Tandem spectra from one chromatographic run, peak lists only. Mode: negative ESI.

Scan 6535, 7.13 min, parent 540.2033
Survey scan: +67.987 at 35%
540.202[100]
171.002[19]
408.017[19]
78.962[13]
157.062[13]
199.076[13]
243.016[13]
243.031[13]
272.959[13]
426.027[13]
96.972[6]
158.925[6]
258.035[6]
319.101[6]

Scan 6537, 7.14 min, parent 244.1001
78.959[100]
114.064[8]
115.059[8]
62.959[4]
62.967[4]
83.036[4]
96.964[4]
103.059[4]
114.070[4]
127.089[4]
182.105[4]
200.110[4]
226.087[4]

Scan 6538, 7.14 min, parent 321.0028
78.961[100]
59.015[25]
89.025[19]
100.039[12]
71.017[8]
119.036[8]
125.033[8]
128.036[8]
195.011[8]
284.977[8]
303.001[8]
83.014[4]
96.968[4]
101.019[4]

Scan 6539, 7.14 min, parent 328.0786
78.958[100]
74.005[50]
86.023[50]
100.046[50]
154.069[50]
199.106[50]
64.946[25]
113.071[25]
114.064[25]
243.012[25]
243.097[25]

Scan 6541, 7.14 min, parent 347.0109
78.956[100]
42.000[40]
154.055[40]
265.009[40]
85.012[20]
116.925[20]
152.995[20]
163.064[20]
166.103[20]
174.985[20]
232.982[20]
254.926[20]
259.005[20]
263.009[20]

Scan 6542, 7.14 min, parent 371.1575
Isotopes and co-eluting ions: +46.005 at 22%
128.033[100]
146.042[50]
59.010[25]
110.018[25]
151.089[25]
171.069[25]
180.115[25]
242.114[25]
259.143[25]

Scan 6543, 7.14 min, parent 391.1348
271.094[100]
88.047[40]
114.996[40]
137.077[40]
171.076[40]
209.090[40]
227.100[40]
242.119[40]
74.020[20]
78.958[20]
89.023[20]
156.062[20]
171.041[20]
227.115[20]

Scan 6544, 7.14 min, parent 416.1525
78.957[100]
88.042[100]
113.030[100]
201.095[100]
225.040[100]
226.098[100]
244.108[100]
271.089[100]
301.121[100]
372.157[100]

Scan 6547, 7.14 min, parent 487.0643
243.031[100]
78.958[23]
128.038[12]
166.092[6]
171.063[6]
301.121[6]
358.165[6]

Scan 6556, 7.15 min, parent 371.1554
128.033[100]
242.114[100]
78.959[67]
74.022[33]
113.074[33]
127.054[33]
127.091[33]
146.040[33]
154.064[33]
171.072[33]
180.113[33]
181.101[33]
194.944[33]
199.074[33]

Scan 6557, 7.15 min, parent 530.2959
530.297[100]
486.264[95]
288.036[38]
366.957[38]
415.201[38]
78.953[19]
171.041[19]
198.118[19]
201.091[19]
242.116[19]
286.155[19]
366.976[19]
367.048[19]
412.015[19]

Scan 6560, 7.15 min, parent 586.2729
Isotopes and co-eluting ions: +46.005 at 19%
586.269[100]
383.117[17]
100.040[12]
101.021[12]
119.036[12]
153.104[12]
158.927[12]
160.058[12]
321.195[12]
365.188[12]
78.959[6]
142.050[6]
160.068[6]
161.037[6]

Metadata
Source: Homo sapiens
Mass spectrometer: ABI Sciex 6600 TripleTOF
Genotype: circLARP2 knockout
Material: Cultured cells
Strain: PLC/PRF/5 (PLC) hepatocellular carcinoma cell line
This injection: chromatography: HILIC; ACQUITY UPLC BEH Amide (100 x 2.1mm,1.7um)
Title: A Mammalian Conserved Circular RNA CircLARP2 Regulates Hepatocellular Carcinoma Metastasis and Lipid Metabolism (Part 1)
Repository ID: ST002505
